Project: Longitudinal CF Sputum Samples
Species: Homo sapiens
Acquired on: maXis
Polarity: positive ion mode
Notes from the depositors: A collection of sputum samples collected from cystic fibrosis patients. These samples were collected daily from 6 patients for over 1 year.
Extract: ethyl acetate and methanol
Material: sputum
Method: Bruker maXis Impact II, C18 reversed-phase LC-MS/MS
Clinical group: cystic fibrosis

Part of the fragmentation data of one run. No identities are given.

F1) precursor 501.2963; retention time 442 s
{[113.0637, 4];[203.1794, 4];[341.3019, 6];[361.2761, 12];[443.2494, 23];[461.2628, 100];[462.2754, 5]}

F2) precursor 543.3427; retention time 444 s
{[104.1074, 20];[133.0843, 9];[146.9798, 6];[341.3025, 6];[487.2743, 100];[488.2795, 12];[506.3581, 5];[513.8043, 6];[543.3438, 9]}

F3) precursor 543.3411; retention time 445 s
{[109.1056, 6];[177.1066, 6];[186.0710, 5];[203.1829, 6];[213.0826, 10];[216.1612, 8];[236.1165, 6];[237.1569, 5];[241.1006, 5];[247.2044, 7];[256.0479, 6];[258.9874, 8];[260.1504, 7];[275.0854, 5];[282.2748, 6];[283.1098, 5];[292.2371, 6];[302.2944, 8];[341.3088, 5];[367.9742, 6];[387.1577, 6];[403.2310, 6];[404.7654, 9];[405.2995, 5];[411.0273, 5];[421.1207, 7];[458.6873, 5];[478.2530, 10];[479.0331, 5];[487.2783, 100];[488.2858, 9];[507.3637, 8];[522.2895, 7];[524.5355, 10];[529.3792, 18];[540.9995, 5]}

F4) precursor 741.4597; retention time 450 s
{[95.0842, 8];[97.1006, 9];[112.0857, 8];[120.0796, 46];[136.0854, 9];[146.9834, 13];[173.0434, 10];[184.0744, 100];[185.0748, 15];[203.1798, 8];[208.1145, 8];[235.1087, 8];[273.2513, 8];[279.1676, 55];[280.1710, 17];[281.1789, 11];[292.1099, 8];[303.0771, 9];[320.1073, 31];[321.1047, 11];[339.1238, 11];[339.2889, 11];[340.1180, 11];[361.2791, 9];[366.1510, 9];[469.2029, 14];[498.3079, 8];[513.3096, 9];[515.3455, 8];[515.6194, 8];[600.5591, 14];[603.5320, 64];[604.5405, 18];[605.5497, 9];[650.2109, 9];[687.7268, 8]}

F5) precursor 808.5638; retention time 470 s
{[184.0729, 100];[207.9979, 29];[337.2762, 6];[339.2888, 4];[361.2675, 4];[362.2749, 5];[605.5411, 8];[606.5494, 4];[627.5272, 11];[667.5960, 7]}

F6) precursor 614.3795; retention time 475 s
{[89.0603, 7];[114.1352, 5];[126.0531, 8];[127.0388, 5];[138.0541, 84];[139.0582, 6];[144.0617, 7];[145.0443, 6];[145.0697, 5];[168.0636, 43];[169.0694, 4];[186.0754, 44];[187.0748, 5];[204.0850, 34];[205.0843, 6];[252.2772, 7];[264.2675, 100];[265.2711, 6];[282.2769, 22];[283.2753, 10];[366.1332, 10];[367.1544, 5];[368.1501, 6];[422.7152, 4];[490.5045, 6];[502.4927, 22];[503.5020, 11];[520.5039, 40];[521.5162, 21];[522.5236, 6]}

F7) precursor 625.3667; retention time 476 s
{[123.0401, 7];[138.0531, 9];[177.1675, 7];[181.0435, 8];[203.1829, 8];[204.0901, 7];[212.1415, 7];[256.0764, 5];[264.2729, 31];[265.2717, 7];[274.0855, 5];[277.2151, 6];[292.0998, 17];[310.1259, 6];[342.2984, 5];[366.1020, 7];[366.1418, 6];[396.2187, 7];[404.2689, 5];[439.3425, 21];[455.9912, 8];[463.1337, 5];[463.1848, 5];[463.3200, 8];[471.8658, 6];[497.7766, 7];[520.4951, 9];[528.1917, 6];[536.7838, 6];[550.1807, 5];[564.2735, 5];[616.3757, 7];[616.6158, 5];[622.0312, 100];[622.3558, 6];[623.0290, 33]}

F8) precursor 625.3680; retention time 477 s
{[131.0710, 10];[179.0345, 6];[186.0738, 8];[187.0748, 7];[189.1582, 6];[199.2048, 8];[209.1074, 8];[264.2659, 51];[265.2691, 11];[268.2250, 7];[272.8116, 6];[282.2744, 12];[297.0767, 8];[347.0916, 8];[365.0958, 5];[367.1318, 6];[393.9586, 7];[394.2827, 6];[425.2090, 7];[439.3432, 14];[448.1767, 7];[466.1945, 6];[466.2773, 10];[481.4217, 8];[497.7455, 6];[500.6848, 7];[535.3558, 10];[540.0020, 8];[541.0112, 6];[547.1971, 6];[598.4093, 5];[616.3612, 14];[622.0281, 100];[623.0300, 24];[623.3107, 10];[623.3812, 6]}

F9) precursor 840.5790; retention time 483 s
{[81.0682, 7];[123.1202, 7];[137.1321, 8];[155.0912, 5];[184.0714, 100];[185.0813, 11];[208.0014, 8];[264.2604, 6];[269.2752, 5];[286.0322, 6];[314.0812, 7];[319.1169, 6];[319.3009, 6];[339.2895, 6];[361.2740, 8];[365.3064, 7];[454.2405, 5];[517.2778, 6];[577.5126, 10];[578.5411, 7];[617.5229, 5];[634.6380, 7];[652.5397, 10];[653.5517, 12];[655.5646, 21];[656.5676, 15];[657.5749, 8];[658.4985, 6];[723.4869, 5];[725.4288, 6];[729.0685, 7];[767.4991, 6];[778.0769, 5];[802.6969, 5];[836.6803, 5];[838.6393, 6]}

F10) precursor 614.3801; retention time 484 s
{[126.0548, 14];[138.0539, 79];[139.0549, 5];[144.0661, 6];[168.0649, 33];[186.0753, 26];[204.0856, 45];[205.0891, 7];[252.2658, 11];[264.2678, 100];[265.2697, 16];[282.2776, 8];[283.2792, 4];[366.1391, 23];[367.1409, 6];[490.4965, 6];[502.4958, 22];[503.4962, 7];[504.5055, 9];[520.5071, 56];[521.5073, 21]}

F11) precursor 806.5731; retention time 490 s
{[85.1048, 5];[146.9827, 18];[184.0729, 100];[184.1128, 6];[264.2686, 5];[279.2314, 5];[341.3016, 4];[361.2731, 9];[389.3152, 13];[446.3434, 6];[524.2608, 7];[603.5327, 9];[605.5579, 5];[619.5236, 7];[620.5493, 8];[623.4903, 6];[625.5162, 16];[626.5371, 5];[627.5386, 13];[749.5130, 13];[751.5223, 10]}

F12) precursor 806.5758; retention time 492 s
{[104.1056, 6];[146.9823, 12];[178.0899, 4];[183.1147, 6];[184.0721, 100];[185.0763, 5];[197.0792, 5];[199.1805, 5];[207.9927, 11];[247.2400, 4];[281.2824, 5];[337.2800, 9];[365.3005, 4];[389.3033, 11];[407.1755, 6];[422.2747, 4];[434.1953, 4];[491.3838, 10];[557.2105, 7];[600.5064, 5];[603.5343, 5];[604.5129, 5];[605.5478, 5];[618.6172, 4];[619.5167, 12];[620.5246, 10];[625.5185, 7];[663.4783, 6];[664.5703, 5];[664.9069, 5];[666.4551, 5];[741.4661, 5];[747.4941, 5];[789.6668, 5];[802.6292, 6];[806.5822, 8]}

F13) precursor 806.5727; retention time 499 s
{[86.0972, 4];[117.0727, 4];[124.9967, 6];[146.9808, 7];[181.1335, 4];[184.0728, 100];[185.0765, 7];[337.2677, 13];[361.2685, 4];[363.2845, 5];[367.1343, 4];[389.3051, 6];[420.3200, 4];[462.4301, 6];[603.5350, 7];[605.5500, 9];[606.5392, 6];[619.5609, 6];[625.5192, 4];[626.5294, 5];[667.5856, 5];[747.4954, 5];[749.5167, 5];[750.6049, 4];[751.5179, 7];[804.6954, 7];[806.5638, 5]}

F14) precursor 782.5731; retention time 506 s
{[146.9806, 14];[184.0733, 100];[337.2737, 7];[339.2855, 7];[597.4811, 4];[599.5009, 8];[639.5689, 5];[723.4884, 11];[724.5002, 5];[780.5461, 6];[782.5688, 17]}

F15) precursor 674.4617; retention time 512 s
{[109.0987, 6];[140.0682, 5];[184.0735, 43];[203.1432, 6];[219.1720, 16];[221.1796, 4];[240.0939, 5];[250.1219, 5];[252.1316, 5];[259.1669, 5];[267.1231, 100];[268.1274, 12];[270.2654, 5];[311.2507, 5];[313.1942, 5];[313.2768, 6];[323.1835, 61];[324.1865, 11];[325.2037, 5];[379.2475, 13];[415.1734, 32];[416.1974, 8];[417.1766, 9];[433.1833, 27];[434.1993, 11];[471.2330, 14];[472.2317, 5];[476.2629, 5];[479.2054, 5];[486.3883, 5];[489.2480, 21];[527.2971, 21];[528.3052, 9];[545.3199, 15];[577.5029, 5];[584.3718, 4]}

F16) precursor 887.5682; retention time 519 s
{[111.1181, 8];[133.1022, 7];[136.0582, 8];[147.1172, 6];[159.1135, 10];[179.1066, 8];[184.0708, 9];[185.0804, 10];[203.1771, 17];[215.1925, 8];[230.2056, 11];[283.0184, 41];[302.0117, 6];[341.3017, 23];[342.3115, 9];[343.2759, 7];[343.3195, 6];[344.2648, 8];[361.2711, 7];[395.3145, 9];[403.3441, 8];[413.1755, 6];[536.2607, 6];[565.3039, 6];[576.4257, 6];[605.5571, 7];[606.5460, 8];[627.5336, 100];[627.6505, 6];[628.5392, 45];[629.5487, 29];[630.5574, 23];[631.5583, 11];[870.5808, 7];[884.5387, 6];[885.5637, 9]}

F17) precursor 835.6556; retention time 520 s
{[97.0645, 7];[126.0559, 5];[127.0877, 6];[145.0971, 4];[146.9812, 5];[155.0089, 9];[159.0817, 5];[164.0049, 4];[184.0729, 100];[185.0830, 5];[185.1334, 5];[203.1774, 9];[208.0013, 6];[341.3132, 5];[361.2724, 22];[362.2794, 5];[383.1418, 5];[474.3655, 11];[577.5266, 15];[651.5298, 11];[652.5411, 5];[652.5999, 6];[653.5616, 15];[653.6291, 6];[654.5577, 5];[669.3657, 4];[694.5988, 4];[696.6284, 5];[747.4958, 13];[773.5344, 6];[775.5322, 4];[776.5928, 14];[777.6088, 8];[778.5879, 9];[818.5926, 5];[835.6667, 17]}

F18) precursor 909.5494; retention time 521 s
{[91.0537, 7];[107.0863, 9];[184.0730, 100];[185.0737, 7];[209.1661, 7];[229.1997, 8];[262.0540, 7];[267.2619, 6];[283.0175, 96];[327.3283, 7];[355.0679, 6];[369.1840, 7];[444.2286, 9];[493.3793, 6];[495.4052, 6];[506.3490, 7];[573.3068, 7];[605.5615, 6];[627.5375, 18];[629.5518, 20];[629.5944, 9];[630.5470, 9];[631.5649, 10];[632.5787, 12];[649.5132, 21];[649.7917, 6];[650.5102, 7];[651.5414, 9];[654.2974, 9];[689.4886, 6];[788.5903, 7];[812.5235, 7];[853.6835, 7];[906.7180, 6];[907.7344, 8];[909.5502, 37]}

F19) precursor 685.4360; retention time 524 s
{[138.0566, 6];[140.0665, 6];[141.1687, 7];[165.1514, 4];[184.0734, 100];[201.0852, 5];[236.2323, 6];[273.1295, 5];[363.2110, 4];[496.2591, 5];[521.3375, 5];[560.1865, 5];[685.4285, 50]}

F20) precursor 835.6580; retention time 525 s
{[146.9811, 21];[184.0726, 100];[185.0752, 11];[207.9990, 12];[240.1194, 6];[330.1328, 6];[361.2716, 52];[362.2814, 9];[363.2930, 9];[474.3718, 13];[508.2011, 6];[575.5043, 13];[577.5215, 14];[578.5253, 6];[629.5593, 13];[630.5367, 6];[631.5734, 10];[651.5340, 8];[652.5436, 9];[652.6146, 10];[652.6583, 7];[653.5511, 15];[653.5795, 16];[655.5648, 7];[693.6200, 6];[695.6451, 9];[747.4880, 8];[748.4958, 10];[775.5283, 13];[776.5897, 31];[777.4695, 6];[777.5930, 16];[778.5300, 16];[778.6016, 7];[833.4975, 10];[833.6193, 9]}

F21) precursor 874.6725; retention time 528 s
{[175.1112, 4];[184.0720, 100];[186.1288, 6];[383.0909, 5];[693.6225, 4];[695.6360, 9];[760.5836, 5];[810.5964, 5];[815.5825, 6];[817.6016, 14];[818.6191, 8];[871.6336, 6];[874.6790, 11]}

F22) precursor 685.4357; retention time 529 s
{[137.0567, 8];[157.1181, 6];[184.0715, 100];[200.1648, 7];[204.0880, 6];[239.2752, 7];[267.1156, 5];[276.1621, 8];[287.2375, 6];[339.1518, 7];[399.1995, 6];[409.1625, 6];[465.1490, 6];[478.2572, 5];[491.3266, 5];[496.2661, 6];[561.3018, 5];[583.1816, 5];[608.4036, 6];[623.3988, 7];[685.4298, 65]}

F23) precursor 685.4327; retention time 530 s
{[184.0709, 100];[227.0832, 6];[261.1583, 9];[264.2704, 8];[281.1196, 8];[289.1813, 6];[289.2564, 6];[297.2417, 8];[313.1479, 8];[345.1823, 8];[383.1711, 5];[495.3713, 5];[497.3976, 6];[553.3198, 13];[608.4302, 7];[664.4344, 9];[665.4599, 8];[666.5129, 7];[683.4262, 8];[685.4352, 78]}

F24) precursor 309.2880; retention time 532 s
{[83.0573, 7];[98.0460, 13];[111.0576, 5];[209.1645, 6];[309.2903, 100]}

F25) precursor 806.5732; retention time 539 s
{[146.9807, 13];[184.0736, 100];[185.0745, 7];[207.9981, 6];[361.2697, 5];[363.2877, 4];[389.3125, 4];[472.3453, 4];[603.5387, 5];[605.5471, 5];[619.5233, 5];[620.5300, 6];[625.5102, 7];[627.5316, 11];[751.5330, 9];[806.5639, 9]}

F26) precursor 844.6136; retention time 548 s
{[95.0916, 6];[124.9982, 5];[184.0724, 100];[185.0710, 5];[207.9988, 5];[282.2013, 4];[300.3171, 4];[335.3368, 6];[461.3104, 5];[544.3282, 4];[562.4153, 6];[587.5474, 4];[656.5764, 6];[782.5835, 6];[785.5477, 5];[787.5516, 17];[789.5597, 7];[790.5786, 5];[842.6627, 6];[844.6052, 4]}

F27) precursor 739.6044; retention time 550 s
{[184.0739, 100];[185.0759, 17];[186.0802, 5];[361.2724, 10];[381.2984, 14];[537.5184, 5];[683.4957, 11];[736.5858, 6]}

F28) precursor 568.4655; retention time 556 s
{[102.0926, 15];[118.0807, 8];[165.1299, 5];[176.9965, 8];[281.2921, 8];[282.2763, 56];[282.3175, 7];[283.2939, 10];[299.2983, 11];[299.3625, 7];[309.3201, 7];[310.3095, 59];[311.3005, 44];[312.3006, 33];[325.1528, 7];[327.3487, 9];[368.3547, 100];[369.3493, 31];[370.3522, 12];[394.3623, 5];[425.1707, 5];[425.3741, 8];[527.3416, 13];[528.3721, 8];[549.5344, 6];[568.4606, 20]}

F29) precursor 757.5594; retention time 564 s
{[184.0728, 100];[185.0750, 4];[337.2720, 4];[339.2889, 6];[362.2769, 6];[613.5529, 11];[614.5576, 8];[615.5634, 4];[754.5670, 5];[757.5535, 11]}

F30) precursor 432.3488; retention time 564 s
{[95.0833, 4];[119.0843, 5];[138.0544, 54];[138.0819, 6];[139.0596, 12];[166.0488, 100];[167.0520, 14];[375.3116, 5];[399.3326, 4]}

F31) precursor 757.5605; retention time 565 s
{[184.0726, 100];[185.0757, 4];[337.2761, 4];[339.2883, 4];[363.2833, 5];[613.5546, 15];[614.5562, 7];[757.5552, 8]}

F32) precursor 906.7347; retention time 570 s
{[167.1795, 5];[184.0727, 100];[185.0753, 5];[243.2082, 5];[283.0368, 8];[341.3019, 13];[361.3100, 4];[404.2314, 5];[627.5311, 29];[629.5374, 11];[647.4973, 6];[904.7045, 10];[906.7364, 7]}

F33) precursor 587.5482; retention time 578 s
{[184.0736, 5];[237.1633, 6];[239.1278, 5];[264.2797, 5];[511.3069, 3];[529.3627, 14];[530.3553, 3];[587.5449, 100]}

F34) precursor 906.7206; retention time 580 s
{[149.0874, 6];[184.0736, 100];[185.0737, 8];[227.1817, 4];[283.0204, 5];[287.0025, 6];[349.2805, 6];[435.0748, 5];[625.5209, 5];[627.5328, 7];[628.5638, 7];[629.5467, 6];[649.5139, 5];[709.5002, 6];[788.6122, 5];[843.6185, 4];[845.6309, 6];[903.7038, 6];[904.7090, 13];[906.7318, 8]}

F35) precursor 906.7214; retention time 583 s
{[184.0723, 100];[185.0777, 14];[223.1366, 7];[245.2354, 4];[261.1776, 5];[277.1004, 5];[280.2699, 6];[283.0246, 24];[283.9934, 6];[341.3027, 9];[604.3016, 5];[627.5333, 8];[628.5521, 9];[629.5616, 10];[630.5566, 16];[631.5491, 4];[710.5099, 5];[768.5848, 6];[773.5153, 4];[809.6033, 6];[823.6421, 5];[835.6410, 5];[844.6017, 4];[844.6435, 5];[845.6527, 6];[845.9274, 5];[851.6589, 4];[887.6642, 4];[902.7073, 6];[903.6903, 7];[904.7203, 9];[906.7278, 19]}

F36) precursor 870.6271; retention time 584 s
{[125.0079, 5];[143.0082, 6];[146.9851, 7];[184.0728, 100];[185.0818, 12];[205.1920, 5];[291.2130, 5];[349.2070, 7];[660.2330, 5];[669.6092, 11];[687.5819, 6];[779.6110, 7];[810.6022, 8];[811.5706, 14];[813.4416, 6];[813.5901, 7];[814.5820, 6];[814.6272, 5];[815.6248, 5];[816.6476, 6];[841.6422, 5];[867.5450, 6];[867.6245, 6];[868.5931, 6];[868.6565, 5];[870.6190, 10]}

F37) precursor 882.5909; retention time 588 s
{[184.0737, 84];[185.0785, 6];[186.0771, 8];[283.0129, 4];[878.6998, 9];[879.6914, 10];[880.7158, 9];[882.5864, 100]}

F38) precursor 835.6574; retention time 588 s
{[95.0845, 5];[146.9858, 5];[184.0721, 100];[236.2315, 5];[361.2688, 12];[362.2744, 6];[492.4734, 5];[629.5530, 5];[651.5355, 13];[651.5844, 5];[652.5956, 17];[653.5577, 5];[653.6138, 9];[695.6287, 5];[774.5823, 5];[775.5146, 9];[775.5828, 5];[776.5913, 23];[777.5948, 9];[778.5275, 8];[778.6033, 7];[833.5751, 6]}

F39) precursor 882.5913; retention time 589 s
{[184.0724, 100];[185.0748, 9];[605.5394, 5];[878.6975, 13];[879.6941, 9];[880.7231, 5];[882.5922, 55]}

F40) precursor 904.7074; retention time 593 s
{[115.0755, 7];[174.1090, 9];[184.0738, 100];[185.0705, 11];[215.1342, 6];[231.1553, 7];[233.1733, 10];[237.1077, 10];[264.2233, 11];[283.0235, 8];[285.0189, 6];[301.0242, 10];[339.2917, 6];[342.3181, 6];[350.2734, 10];[449.2733, 6];[596.4409, 7];[627.5314, 8];[629.5545, 11];[630.5463, 6];[647.5037, 6];[697.4788, 9];[768.6348, 9];[777.5392, 9];[795.5682, 6];[835.6740, 9];[842.6190, 8];[845.6324, 6];[857.5302, 7];[886.5413, 11];[900.7053, 6];[901.6812, 6];[901.7239, 9];[902.6880, 16];[904.6990, 11]}
